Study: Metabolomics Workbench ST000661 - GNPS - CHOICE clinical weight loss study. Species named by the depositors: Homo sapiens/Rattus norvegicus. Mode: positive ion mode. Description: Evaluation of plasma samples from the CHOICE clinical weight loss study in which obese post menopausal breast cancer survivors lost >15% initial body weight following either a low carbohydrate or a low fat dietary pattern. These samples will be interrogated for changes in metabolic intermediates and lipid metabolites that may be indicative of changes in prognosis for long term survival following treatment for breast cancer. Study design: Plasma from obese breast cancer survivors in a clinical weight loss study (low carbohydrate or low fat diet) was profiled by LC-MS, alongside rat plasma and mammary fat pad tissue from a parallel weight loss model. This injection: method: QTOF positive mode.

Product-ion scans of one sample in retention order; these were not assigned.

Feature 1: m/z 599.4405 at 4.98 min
strong (>30%): 599.436
medium (5-30%): 522.127

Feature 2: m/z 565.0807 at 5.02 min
strong (>30%): 371.053
medium (5-30%): 195.035 310.994 329.007 565.083
weak (<5%): 116.969 268.947 268.955 353.039 369.891 370.889

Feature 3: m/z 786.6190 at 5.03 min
strong (>30%): 184.073
medium (5-30%): 728.525 768.572
weak (<5%): 603.431 713.498 727.482

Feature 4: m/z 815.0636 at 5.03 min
strong (>30%): 427.011 603.027 621.038 797.074 815.067
medium (5-30%): 324.909 697.530 698.519 782.445 797.041
weak (<5%): 104.108 184.068 621.076 638.451 796.574

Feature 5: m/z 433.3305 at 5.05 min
strong (>30%): 85.104 149.023 238.998 433.326
medium (5-30%): 71.088 71.102 116.969 195.035 237.090 238.091 289.179 293.173 391.975
weak (<5%): 167.038

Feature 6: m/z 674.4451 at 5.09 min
strong (>30%): 184.073 616.186
medium (5-30%): 184.083 616.150

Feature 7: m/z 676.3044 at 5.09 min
strong (>30%): 184.073
medium (5-30%): 125.001 185.077 674.427
weak (<5%): 86.101 616.176 657.505 657.527 658.542 673.375 673.438

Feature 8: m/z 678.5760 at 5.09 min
strong (>30%): 184.073 185.076 186.078
medium (5-30%): 187.081
weak (<5%): 86.100 125.000 127.005 660.546

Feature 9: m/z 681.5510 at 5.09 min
strong (>30%): 621.308 681.554
medium (5-30%): 468.483 498.485 509.181 565.239 622.474 639.320
weak (<5%): 184.078 223.053 241.205 271.205 335.175 377.088 453.130 474.472 492.463 492.487 565.264 622.498 622.525

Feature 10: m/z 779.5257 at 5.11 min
strong (>30%): 697.525 779.533
medium (5-30%): 184.074 514.454 638.449 638.474
weak (<5%): 104.108 185.076 503.281 514.475 695.517 714.440 749.495 773.507

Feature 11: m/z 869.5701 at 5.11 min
strong (>30%): 675.539
medium (5-30%): 184.073 869.574
weak (<5%): 697.510

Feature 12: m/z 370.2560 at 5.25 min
strong (>30%): 162.948 370.256
medium (5-30%): 118.924 262.253 361.251
weak (<5%): 67.063 81.076 91.060 96.083 222.018 239.142 361.267

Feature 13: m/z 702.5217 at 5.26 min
strong (>30%): 184.074
medium (5-30%): 185.076
weak (<5%): 86.098 125.000 684.550 700.339

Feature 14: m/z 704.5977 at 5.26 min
strong (>30%): 184.073 185.076 186.078
weak (<5%): 86.099 125.002 187.079 686.555 702.319 702.371

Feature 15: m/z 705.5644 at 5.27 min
strong (>30%): 705.569
medium (5-30%): 184.073 185.076 186.079
weak (<5%): 86.097 125.002 179.108 187.080 188.086 219.170 219.184 703.312

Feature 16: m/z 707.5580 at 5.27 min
strong (>30%): 648.494 707.565
medium (5-30%): 524.501
weak (<5%): 184.076 219.168 494.486 500.487 518.487 518.513 525.537 705.276 705.316

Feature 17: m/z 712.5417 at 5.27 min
strong (>30%): 712.532
medium (5-30%): 184.074 500.482 524.497 701.541 701.571
weak (<5%): 280.263

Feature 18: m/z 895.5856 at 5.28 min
strong (>30%): 701.557
medium (5-30%): 184.073 895.584
weak (<5%): 699.356 799.542

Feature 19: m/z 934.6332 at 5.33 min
strong (>30%): 874.512 934.636
medium (5-30%): 219.175 527.295 542.287 542.313 581.241 675.346 693.388 724.561 731.414 739.547 749.424 861.566 874.455 875.489
weak (<5%): 104.109 104.117 415.179 583.367 693.361 740.525 898.529

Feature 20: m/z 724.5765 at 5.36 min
strong (>30%): 541.477 665.470
medium (5-30%): 540.474 664.467
weak (<5%): 146.982 501.486 722.241

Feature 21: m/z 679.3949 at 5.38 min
strong (>30%): 679.396
medium (5-30%): 59.064 184.072 185.074 621.360
weak (<5%): 184.090 186.078 531.027 619.030 621.299 621.342

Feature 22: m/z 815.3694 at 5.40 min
strong (>30%): 195.035 427.010 603.029 621.040 797.061
medium (5-30%): 116.968 184.074 445.022 621.341
weak (<5%): 134.978 232.982 324.908 324.923 411.049 609.263 723.532 742.446 755.542 778.518 801.544

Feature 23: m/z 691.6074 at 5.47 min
strong (>30%): 184.073 185.076
medium (5-30%): 186.078
weak (<5%): 86.097 124.999 673.547 689.355

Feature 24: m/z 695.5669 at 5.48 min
strong (>30%): 695.566
medium (5-30%): 512.497 580.537 636.493
weak (<5%): 184.073 185.076 186.088 482.487 512.534 636.455 636.523 659.448

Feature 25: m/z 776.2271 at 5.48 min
strong (>30%): 184.073 355.071 371.102 776.230
medium (5-30%): 223.062 267.001 281.051 297.093 341.021 415.041 429.095 445.121 503.107 741.194
weak (<5%): 73.048 125.002 147.067 149.039 207.032 221.079 223.074 297.078 299.061 359.028 389.121 429.079 445.099 445.156 519.143 519.164 593.464 717.440 746.076 754.532

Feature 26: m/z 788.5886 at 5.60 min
strong (>30%): 730.537 788.592
medium (5-30%): 184.074
weak (<5%): 570.465 594.483 728.220 728.251 729.431 730.617

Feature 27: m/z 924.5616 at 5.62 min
strong (>30%): 730.539
medium (5-30%): 184.074 924.562
weak (<5%): 730.609

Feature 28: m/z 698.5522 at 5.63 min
strong (>30%): 262.254 518.492 680.551 698.552
medium (5-30%): 250.256 500.486 515.458 536.500 639.464
weak (<5%): 184.073 264.270 264.278 280.258 442.308 638.462 680.490

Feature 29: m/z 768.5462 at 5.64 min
strong (>30%): 768.547
medium (5-30%): 184.073
weak (<5%): 310.307 627.527 709.416 709.446 709.515

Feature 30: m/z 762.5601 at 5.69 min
strong (>30%): 621.487 762.556
medium (5-30%): 184.074 573.495
weak (<5%): 125.001 131.087 166.065 185.079 186.076 449.262 476.328 502.323 579.497 703.494 703.574 704.576 756.531 756.562 760.141 760.181

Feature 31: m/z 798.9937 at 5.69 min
strong (>30%): 184.075
medium (5-30%): 780.564
weak (<5%): 217.018

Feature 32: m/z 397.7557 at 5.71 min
strong (>30%): 319.194 397.751
medium (5-30%): 86.097 291.168 293.175 317.187 337.206
weak (<5%): 71.079 124.997 166.063 181.050

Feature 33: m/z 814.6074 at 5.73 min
strong (>30%): 756.551
medium (5-30%): 184.073 631.469 755.458
weak (<5%): 609.490 755.943

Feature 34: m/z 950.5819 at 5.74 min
strong (>30%): 756.553
medium (5-30%): 184.073 950.577
weak (<5%): 754.137

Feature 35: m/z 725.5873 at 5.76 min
strong (>30%): 542.490 666.482
weak (<5%): 146.982 502.494 666.425 723.252

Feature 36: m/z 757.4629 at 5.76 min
strong (>30%): 184.074
medium (5-30%): 185.076
weak (<5%): 125.000 755.141 755.170

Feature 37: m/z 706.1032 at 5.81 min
strong (>30%): 184.074 185.077
medium (5-30%): 186.078
weak (<5%): 86.099 125.000 687.574 703.344

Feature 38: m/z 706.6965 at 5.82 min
strong (>30%): 184.074 185.077 186.078
medium (5-30%): 187.081
weak (<5%): 86.099 125.000 688.570 704.344

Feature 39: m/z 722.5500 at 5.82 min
strong (>30%): 722.548
medium (5-30%): 184.074 502.495 520.507 693.015
weak (<5%): 86.101 185.078 186.079 264.269 280.262 286.951 462.797 631.004 638.419 652.431 656.434 682.446 693.400 697.490 720.267

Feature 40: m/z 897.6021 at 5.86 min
strong (>30%): 703.573
medium (5-30%): 184.073 897.603
weak (<5%): 685.564 780.554
